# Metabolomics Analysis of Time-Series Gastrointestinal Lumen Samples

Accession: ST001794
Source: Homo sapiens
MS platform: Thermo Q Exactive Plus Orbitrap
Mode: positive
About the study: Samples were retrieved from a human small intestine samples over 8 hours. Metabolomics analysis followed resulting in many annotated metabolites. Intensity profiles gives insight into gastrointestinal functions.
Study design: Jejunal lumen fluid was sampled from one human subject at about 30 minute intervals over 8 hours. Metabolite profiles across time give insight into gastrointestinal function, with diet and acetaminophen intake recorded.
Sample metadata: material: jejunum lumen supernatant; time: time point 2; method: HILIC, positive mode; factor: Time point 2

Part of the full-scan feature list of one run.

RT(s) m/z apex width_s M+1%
70 245.2229 7.2e5 4 15
70 263.2220 3.4e5 2 -
70 600.4691 2.2e5 2 -
70 183.1384 2.2e5 3 -
70 376.1584 2.1e5 2 -
71 372.3478 1.9e6 2 20
71 127.0392 9.8e5 2 -
71 324.1253 9.7e5 2 -
71 201.1601 7.8e5 2 -
71 109.0286 5.9e5 3 -
71 417.4057 4.4e5 2 20
71 279.0676 2.7e5 2 -
71 580.4946 2.5e5 2 -
71 426.3583 1.9e5 2 -
71 394.3301 1.9e5 2 -
71 354.3372 1.9e5 2 -
71 223.9886 1.8e5 22 -
71 336.2387 1.6e5 2 -
71 150.0916 1.3e5 6 -
71 309.2275 4.7e5 2 -
71 326.2543 3.0e5 2 -
71 183.1497 1.6e5 2 -
72 88.1122 8.0e5 7 -
72 108.0809 3.9e5 3 -
72 286.1290 2.3e5 2 -
72 241.0708 1.9e5 2 -
72 258.0976 1.9e5 3 -
72 644.4960 1.8e5 2 -
72 296.2438 1.6e5 2 -
72 227.1644 4.2e5 3 -
72 224.1498 1.9e5 3 -
72 187.1526 1.6e5 4 -
72 207.1236 1.4e5 3 -
72 81.0700 1.3e5 9 -
72 77.0387 1.6e6 7 8
72 242.1755 8.1e5 2 12
72 471.3800 6.8e5 3 28
72 188.1283 3.7e5 2 -
72 287.2334 2.4e5 2 -
72 209.1543 2.0e5 6 -
72 290.2328 1.7e5 3 -
72 516.4377 1.6e5 2 -
72 207.0591 1.4e5 2 -
73 363.2624 6.0e5 2 22
73 152.1284 6.0e5 2 -
73 73.0649 2.7e5 2 -
73 136.0760 2.6e5 2 -
73 196.1189 2.5e5 2 -
73 72.0809 2.3e5 26 -
73 169.1337 2.1e5 3 -
73 85.3182 1.9e5 2 -
73 179.0918 1.8e5 2 -
73 216.1958 1.7e5 2 -
73 214.0367 2.6e5 3 -
73 254.1604 2.0e5 3 -
73 232.1912 1.7e5 2 -
73 120.0445 1.6e5 1 -
73 134.0602 1.5e5 2 -
73 176.0710 1.4e5 2 -
74 217.1914 1.5e6 2 12
74 109.1014 1.1e6 2 9
74 240.1446 9.1e5 2 -
74 155.1069 7.1e5 3 -
74 223.1181 5.1e5 2 -
74 244.2279 2.2e5 2 -
74 194.1159 2.1e5 3 -
74 273.2177 1.6e5 2 -
74 179.1282 1.4e5 1 -
74 173.1176 1.4e5 2 -
74 186.1492 1.5e6 4 -
74 94.0653 9.1e5 1 13
74 231.2070 4.1e5 4 18
74 269.1755 2.2e5 2 -
74 437.3745 1.9e5 2 -
74 314.2332 1.8e5 2 -
74 228.1600 1.7e5 2 -
74 286.2016 1.6e5 3 -
74 169.1227 1.5e5 3 -
74 123.1170 1.3e5 2 -
75 168.0658 2.3e5 2 -
75 318.1919 1.4e5 3 -
75 102.1279 1.2e6 3 -
75 284.1709 4.5e5 2 -
75 223.1545 3.0e5 2 -
75 142.0866 2.6e5 3 -
75 240.1808 2.5e5 3 -
75 230.2121 5.2e5 2 -
75 214.1451 4.7e5 5 -
75 214.0304 4.7e5 5 -
76 152.1073 3.7e5 2 -
76 141.0912 2.9e5 2 -
76 210.1855 2.0e5 3 -
76 433.3329 1.4e5 2 -
76 271.2023 1.4e5 2 -
76 158.1178 1.8e6 3 9
76 60.0447 8.7e5 4 -
76 95.0857 7.8e5 3 9
76 103.0059 6.8e5 2 -
76 203.1759 3.4e5 2 -
76 237.1704 3.4e5 3 -
76 105.0030 2.1e5 2 -
76 415.3173 1.8e5 2 -
76 74.0602 1.5e5 3 -
76 214.1161 1.4e5 6 -
77 238.2018 7.8e5 3 -
77 210.1705 7.0e5 3 -
77 117.0912 3.5e5 2 -
77 261.1008 3.1e5 2 -
77 232.1546 1.9e5 2 -
77 123.0806 1.7e5 6 -
77 215.1259 1.6e5 3 -
77 419.3169 1.5e5 2 -
77 187.0967 1.5e5 2 -
77 328.1970 1.4e5 2 -
77 168.1023 1.6e6 2 8
77 294.1090 1.4e6 2 11
77 122.0603 3.9e5 2 -
77 322.1404 2.5e5 2 -
77 277.0824 2.1e5 2 -
77 199.1694 1.6e5 2 -
78 261.2543 1.0e6 2 11
78 207.1134 4.3e5 2 -
78 382.2959 3.0e5 2 -
78 181.1591 2.4e5 2 -
78 238.1785 2.4e5 2 -
78 316.2854 2.1e5 2 -
78 238.0715 2.0e5 2 -
78 354.2644 1.7e5 2 -
78 109.0286 1.7e5 4 -
78 218.1182 1.5e5 3 -
78 376.2699 1.3e5 2 -
78 361.3429 1.3e5 2 -
78 286.2382 2.8e5 2 -
78 165.1126 2.3e5 2 -
78 441.3303 1.5e5 2 -
79 136.0760 3.2e5 3 -
79 209.1388 7.7e5 2 -
79 101.0792 6.5e5 2 -
79 226.1654 3.2e5 2 -
79 81.0700 2.7e5 2 -
79 196.1805 1.5e5 10 -
79 61.0399 7.6e5 6 -
79 144.1022 3.6e5 2 -
79 92.0370 3.1e5 3 -
79 162.9730 3.0e5 2 -
79 420.2963 3.0e5 2 -
79 452.8505 1.7e5 2 -
79 354.2282 1.4e5 2 -
80 186.1491 1.4e5 4 -
80 317.2805 1.9e6 2 19
80 202.1806 7.7e5 2 -
80 124.0760 4.7e5 4 -
80 294.2047 3.2e5 2 -
81 102.1279 1.3e6 11 -
81 106.0653 3.0e5 4 -
81 94.0653 2.7e5 4 -
81 215.9789 2.1e5 2 -
81 214.0642 1.3e5 5 -
81 118.0655 2.2e6 2 -
81 268.1759 2.3e5 2 -
81 182.1181 1.8e5 2 -
81 464.3222 1.4e5 2 -
82 77.0388 1.6e6 10 9
82 209.0926 7.4e5 2 -
82 214.1487 6.4e5 11 10
82 270.1917 3.2e5 2 -
82 211.1444 2.4e5 3 -
82 214.1090 2.3e5 10 -
82 144.0658 2.0e5 2 -
82 197.1288 1.5e5 2 -
82 240.1963 1.1e6 2 13
82 303.2648 8.3e5 2 17
82 214.0291 3.7e5 3 -
82 273.2179 2.9e5 2 -
82 105.0449 2.5e5 16 -
83 92.0370 3.1e5 8 -
83 370.2228 1.8e5 2 -
83 342.1920 1.6e5 2 -
83 167.1070 1.4e5 4 -
83 125.0712 7.0e5 3 -
83 186.1130 2.8e5 2 -
83 163.0869 2.3e5 2 -
83 223.1546 2.3e5 4 -
83 380.2238 1.6e5 3 -
83 281.0538 1.5e5 2 -
83 403.2998 1.4e5 3 -
83 177.1025 1.8e5 2 -
83 170.1542 1.6e5 2 -
84 188.1648 4.9e5 2 -
84 271.0819 1.4e5 3 -
84 81.0700 2.3e5 2 -
84 138.1279 1.5e5 2 -
85 74.0965 2.2e6 4 -
85 180.1750 1.7e6 2 12
85 487.3749 1.4e6 2 -
85 61.0464 1.2e6 2 -
85 509.3569 1.1e6 2 -
85 208.1702 9.8e5 3 13
85 61.0474 7.3e5 2 -
85 245.1755 6.0e5 3 -
